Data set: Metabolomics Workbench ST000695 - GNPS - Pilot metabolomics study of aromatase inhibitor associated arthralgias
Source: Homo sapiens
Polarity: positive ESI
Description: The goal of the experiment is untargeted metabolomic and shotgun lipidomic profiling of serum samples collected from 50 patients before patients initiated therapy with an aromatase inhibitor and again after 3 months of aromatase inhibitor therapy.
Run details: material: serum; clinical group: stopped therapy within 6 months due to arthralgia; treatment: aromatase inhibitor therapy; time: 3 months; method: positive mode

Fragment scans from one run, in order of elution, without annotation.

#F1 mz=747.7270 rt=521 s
[184.0730, 9],[262.2538, 22],[369.3564, 10],[370.3588, 8],[612.6099, 9],[630.6185, 100],[648.5991, 7],[648.6268, 35],[669.5666, 12],[747.7195, 12]

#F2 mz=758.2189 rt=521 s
[184.0719, 6],[281.0500, 12],[299.0600, 3],[326.9685, 3],[341.0170, 7],[355.0793, 6],[415.0374, 6],[429.0882, 9],[503.1063, 12],[758.2173, 100]

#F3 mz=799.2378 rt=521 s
[59.0638, 11],[184.0755, 10],[217.0191, 27],[411.0458, 41],[605.0740, 8],[605.1080, 8],[760.5696, 5],[781.0673, 5],[782.5652, 11],[799.2465, 100]

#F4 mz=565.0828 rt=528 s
[116.9675, 3],[195.0354, 24],[252.9633, 2],[310.9954, 5],[329.0085, 13],[353.0557, 5],[369.8721, 4],[371.0526, 100],[565.0862, 9]

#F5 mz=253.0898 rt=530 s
[59.0632, 37],[88.9386, 2],[116.9679, 55],[134.9781, 5],[195.0367, 100],[253.0905, 9]

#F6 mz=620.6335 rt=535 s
[195.0331, 1],[266.2847, 22],[284.2885, 2],[284.3027, 1],[354.3691, 12],[537.2509, 3],[555.2623, 2],[602.6205, 31],[603.5505, 2],[620.6307, 100]

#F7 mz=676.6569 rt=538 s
[264.2682, 22],[282.2818, 3],[292.2984, 18],[385.3480, 2],[628.6338, 3],[640.6316, 8],[640.6510, 6],[658.6490, 100],[676.6476, 53]

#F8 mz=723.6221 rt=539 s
[59.0643, 13],[264.2668, 2],[335.2327, 10],[370.3556, 8],[580.3503, 16],[580.3622, 10],[632.6279, 15],[650.6429, 26],[706.5025, 100],[723.6315, 55]

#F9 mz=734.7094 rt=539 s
[59.0627, 8],[184.0671, 13],[184.0766, 6],[437.3694, 8],[463.3877, 16],[573.4918, 15],[601.5108, 5],[635.6339, 10],[658.6575, 14],[734.7106, 100]

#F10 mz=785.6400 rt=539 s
[59.0632, 3],[184.0732, 39],[185.0770, 2],[310.3067, 2],[574.4698, 2],[666.4697, 1],[725.5717, 1],[726.5111, 1],[750.6256, 7],[785.6390, 100]

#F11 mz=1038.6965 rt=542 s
[195.0364, 59],[371.0525, 68],[389.0646, 100],[843.7463, 5],[844.6608, 11],[844.6973, 9],[844.7342, 9],[844.7689, 5],[1021.8439, 5],[1038.6826, 10]

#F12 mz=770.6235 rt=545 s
[161.1316, 3],[184.0736, 5],[471.3506, 1],[473.3598, 9],[499.3792, 7],[525.3911, 9],[527.4065, 2],[547.4703, 42],[712.3879, 3],[770.6182, 100]

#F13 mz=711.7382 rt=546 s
[59.0628, 100],[60.0655, 16],[279.2861, 15],[635.6577, 27],[647.6438, 14],[648.6227, 5],[648.6600, 56],[653.6599, 9],[709.4381, 5],[709.5058, 10]

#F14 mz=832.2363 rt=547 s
[184.0719, 7],[221.0850, 3],[281.0501, 9],[341.0202, 3],[355.0685, 23],[415.0474, 3],[429.0887, 5],[503.1015, 5],[600.5074, 2],[832.2394, 100]

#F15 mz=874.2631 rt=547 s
[59.0643, 11],[184.0752, 17],[185.0778, 4],[195.0348, 4],[195.0480, 3],[815.6901, 43],[815.7346, 6],[856.7056, 4],[874.2557, 100]

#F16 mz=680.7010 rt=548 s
[369.3502, 74],[495.2624, 17],[551.3259, 19],[607.3893, 38],[635.6440, 12],[645.5516, 20],[645.5765, 12],[662.6507, 12],[663.4491, 100],[680.6951, 94]

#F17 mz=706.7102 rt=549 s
[59.0639, 12],[161.1348, 6],[367.3317, 18],[369.3527, 55],[409.3398, 6],[647.5172, 6],[671.5692, 29],[686.6506, 18],[689.7035, 10],[706.7136, 100]

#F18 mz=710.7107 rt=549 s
[59.0631, 11],[264.2697, 3],[493.4223, 7],[521.4626, 3],[629.6401, 4],[634.6312, 3],[647.6519, 26],[652.6578, 7],[665.6649, 14],[710.7102, 100]

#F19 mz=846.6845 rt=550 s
[161.1334, 11],[184.0723, 22],[195.0362, 81],[337.2712, 7],[525.3918, 41],[527.4087, 31],[547.3740, 6],[623.5018, 59],[788.6122, 100],[829.6376, 24]

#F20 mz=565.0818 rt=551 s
[116.9686, 3],[195.0363, 30],[268.9456, 2],[310.9969, 5],[329.0076, 12],[353.0374, 3],[371.0540, 100],[565.0739, 10]

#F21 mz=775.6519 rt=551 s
[59.0625, 10],[111.0861, 1],[125.0006, 1],[184.0739, 6],[185.0780, 3],[186.0725, 1],[463.2245, 1],[495.5057, 1],[658.6362, 2],[775.6525, 100]

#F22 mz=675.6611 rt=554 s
[360.3517, 94],[640.6270, 100],[658.6376, 4],[675.6630, 29]

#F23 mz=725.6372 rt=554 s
[59.0632, 14],[360.3517, 15],[542.5069, 11],[640.6035, 4],[640.6370, 14],[643.2951, 2],[666.4721, 9],[725.6465, 100]

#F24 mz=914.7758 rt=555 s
[575.4915, 8],[597.4650, 13],[603.5284, 9],[613.4733, 6],[614.4951, 7],[641.6466, 7],[856.7171, 8],[879.7342, 81],[897.7372, 16],[914.7682, 100]

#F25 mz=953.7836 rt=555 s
[184.0743, 5],[295.0059, 2],[640.6472, 4],[675.6594, 4],[680.4976, 5],[758.5463, 5],[759.5719, 80],[918.7083, 3],[953.7878, 100]

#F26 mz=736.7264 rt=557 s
[437.3625, 53],[439.3768, 100],[463.3767, 44],[465.3930, 42],[491.4095, 43],[493.4237, 19],[519.4385, 63],[547.4677, 59],[549.4882, 21],[575.4959, 67]

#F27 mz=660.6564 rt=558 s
[264.2698, 9],[278.2868, 7],[280.2992, 4],[292.2993, 25],[310.3089, 7],[360.3469, 6],[361.3601, 8],[362.3530, 9],[642.6309, 100],[660.6628, 90]

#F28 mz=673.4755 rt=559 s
[358.3383, 20],[371.3485, 6],[479.2997, 2],[638.6136, 100],[640.6256, 2],[656.6261, 6]

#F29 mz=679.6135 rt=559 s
[264.2692, 3],[292.2992, 6],[293.3039, 5],[362.3555, 3],[363.3647, 2],[642.6319, 4],[643.6434, 8],[644.6378, 40],[661.6625, 41],[679.6118, 100]

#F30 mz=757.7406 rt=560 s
[100.1132, 28],[184.0743, 5],[337.2430, 5],[338.2473, 4],[355.2552, 3],[356.2552, 3],[697.5872, 17],[715.6058, 3],[740.5335, 3],[757.7428, 100]

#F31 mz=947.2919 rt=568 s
[59.0652, 6],[100.1118, 2],[277.2230, 5],[577.4944, 4],[589.4797, 11],[591.5005, 7],[947.2837, 100]

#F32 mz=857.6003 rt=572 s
[59.0626, 4],[116.9675, 3],[184.0721, 28],[185.0738, 4],[195.0350, 61],[758.5942, 5],[762.4942, 9],[774.5380, 6],[840.6738, 5],[857.5955, 100]

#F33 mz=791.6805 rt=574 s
[59.0640, 5],[184.0720, 11],[494.4099, 4],[522.4445, 3],[548.4741, 5],[574.4935, 4],[578.5209, 4],[579.5226, 6],[773.5484, 6],[791.6847, 100]

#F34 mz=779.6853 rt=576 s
[59.0628, 9],[473.3252, 3],[474.3317, 2],[573.4874, 3],[576.5033, 3],[577.5086, 4],[744.6155, 23],[762.6135, 5],[762.6421, 3],[779.6779, 100]

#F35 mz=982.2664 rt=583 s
[281.0528, 4],[282.0521, 3],[299.0641, 3],[429.0883, 3],[431.0943, 5],[503.1060, 4],[504.1035, 7],[787.5970, 5],[788.5999, 13],[982.2758, 100]

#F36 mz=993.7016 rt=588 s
[116.9681, 7],[195.0366, 100],[647.4955, 51],[648.5028, 71],[672.4795, 8],[695.4755, 7],[696.5161, 7],[799.6644, 12],[848.6641, 5],[976.7499, 14]

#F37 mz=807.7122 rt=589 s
[59.0627, 10],[184.0725, 4],[509.4529, 1],[523.5128, 1],[563.4819, 1],[576.5148, 1],[748.4886, 1],[748.5662, 1],[789.7542, 1],[807.7131, 100]

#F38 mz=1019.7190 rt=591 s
[116.9667, 7],[195.0364, 76],[673.5091, 2],[698.5110, 3],[1019.7274, 100]

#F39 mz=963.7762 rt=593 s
[573.4800, 9],[597.5119, 4],[621.4858, 9],[649.4915, 5],[650.5270, 9],[651.5352, 9],[652.5317, 12],[654.5447, 5],[946.7751, 8],[963.7843, 100]

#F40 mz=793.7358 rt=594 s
[494.4262, 50],[495.4392, 51],[496.4424, 82],[519.4384, 37],[520.4426, 71],[522.4576, 56],[547.4696, 42],[548.4736, 100],[575.5010, 31],[576.5040, 91]

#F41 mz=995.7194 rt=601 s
[116.9678, 4],[195.0357, 100],[647.4933, 4],[648.5018, 8],[649.5182, 20],[650.5179, 34],[695.4990, 4],[960.7527, 3],[978.7537, 7],[995.7206, 64]

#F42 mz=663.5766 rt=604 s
[233.2172, 5],[287.2904, 5],[295.2249, 8],[369.3522, 91],[439.1968, 7],[495.2625, 27],[551.2955, 4],[551.3242, 41],[607.3891, 19],[663.5767, 100]

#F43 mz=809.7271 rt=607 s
[59.0632, 7],[184.0732, 9],[495.4411, 9],[510.4625, 3],[521.4561, 12],[549.4834, 13],[551.5029, 4],[552.4940, 3],[577.5182, 8],[809.7288, 100]

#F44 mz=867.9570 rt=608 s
[550.4863, 22],[552.4984, 16],[561.4794, 13],[578.5175, 68],[579.5260, 100],[580.5242, 84],[593.5012, 21],[594.5068, 14],[611.8777, 14],[809.5823, 19]

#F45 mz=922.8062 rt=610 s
[575.5001, 64],[576.5053, 51],[577.5075, 48],[599.5001, 36],[601.5157, 38],[623.5007, 51],[625.5150, 100],[649.5124, 42],[651.5311, 30],[905.7538, 96]

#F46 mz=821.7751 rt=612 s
[521.4552, 35],[522.4589, 59],[523.4713, 49],[524.4737, 79],[547.4714, 56],[548.4739, 100],[549.4857, 25],[550.4899, 52],[575.5021, 41],[576.5051, 91]

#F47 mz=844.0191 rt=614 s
[184.0736, 85],[250.2517, 19],[252.2624, 14],[544.5427, 100],[546.5574, 30],[570.4485, 12],[578.5210, 31],[601.5158, 42],[785.6031, 12],[826.8044, 67]

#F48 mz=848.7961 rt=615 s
[548.4741, 50],[549.4804, 78],[550.4895, 95],[551.4931, 95],[574.4894, 70],[575.4940, 100],[576.5046, 64],[577.5081, 74],[602.5209, 38],[603.5239, 53]

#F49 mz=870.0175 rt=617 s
[264.2685, 79],[509.4484, 91],[535.4638, 70],[549.4976, 81],[572.5724, 77],[574.4762, 62],[591.5355, 42],[596.5714, 42],[598.5844, 63],[811.5902, 100]

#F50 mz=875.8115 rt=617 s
[575.4965, 45],[576.5031, 80],[577.5098, 100],[578.5139, 84],[579.5239, 22],[600.5052, 34],[601.5098, 72],[602.5138, 68],[603.5236, 20],[858.7523, 66]

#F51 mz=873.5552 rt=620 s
[573.4853, 38],[574.4888, 52],[575.5003, 92],[576.5032, 100],[577.5162, 33],[578.5198, 45],[599.5010, 69],[600.5042, 91],[602.5195, 33],[856.7427, 61]

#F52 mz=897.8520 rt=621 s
[551.4999, 66],[552.5044, 100],[575.5000, 30],[576.5026, 57],[577.5162, 24],[578.5193, 43],[600.5042, 18],[623.4990, 33],[624.5034, 83],[880.7417, 54]

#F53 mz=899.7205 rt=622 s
[576.5047, 27],[577.5170, 65],[578.5201, 100],[599.5008, 54],[600.5046, 99],[601.5173, 45],[602.5197, 86],[604.5355, 34],[626.5201, 60],[882.7585, 85]

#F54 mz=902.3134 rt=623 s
[578.5161, 33],[579.5274, 26],[597.8625, 58],[600.5010, 32],[601.5096, 31],[602.5191, 48],[603.5230, 24],[613.8849, 24],[884.7674, 23],[902.3227, 100]

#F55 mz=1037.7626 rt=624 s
[116.9697, 7],[184.0724, 6],[195.0363, 100],[550.4940, 6],[578.5262, 18],[853.7357, 37],[879.6864, 5],[879.7301, 18],[879.7568, 35],[1037.7648, 38]

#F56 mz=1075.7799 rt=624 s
[116.9682, 4],[195.0358, 81],[880.7481, 5],[881.7332, 20],[1075.7828, 100]

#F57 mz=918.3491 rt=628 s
[612.8834, 15],[613.8889, 100],[614.8955, 14],[918.3477, 80]

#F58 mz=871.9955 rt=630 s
[563.4975, 100],[565.5203, 17],[572.5832, 39],[574.5983, 21],[575.5043, 38],[576.5169, 15],[577.5140, 61],[589.5179, 69],[591.5499, 21],[603.5302, 64]

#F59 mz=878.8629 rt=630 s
[576.5063, 22],[577.5082, 63],[578.5134, 98],[579.5193, 100],[580.5273, 65],[581.5307, 41],[603.5237, 59],[604.5280, 97],[605.5312, 58],[861.7671, 24]

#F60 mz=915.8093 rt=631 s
[59.0633, 14],[601.5156, 2],[603.5311, 1],[610.8706, 7],[611.8782, 9],[612.8824, 6],[613.8907, 2],[627.5374, 1],[897.8687, 2],[915.8109, 100]
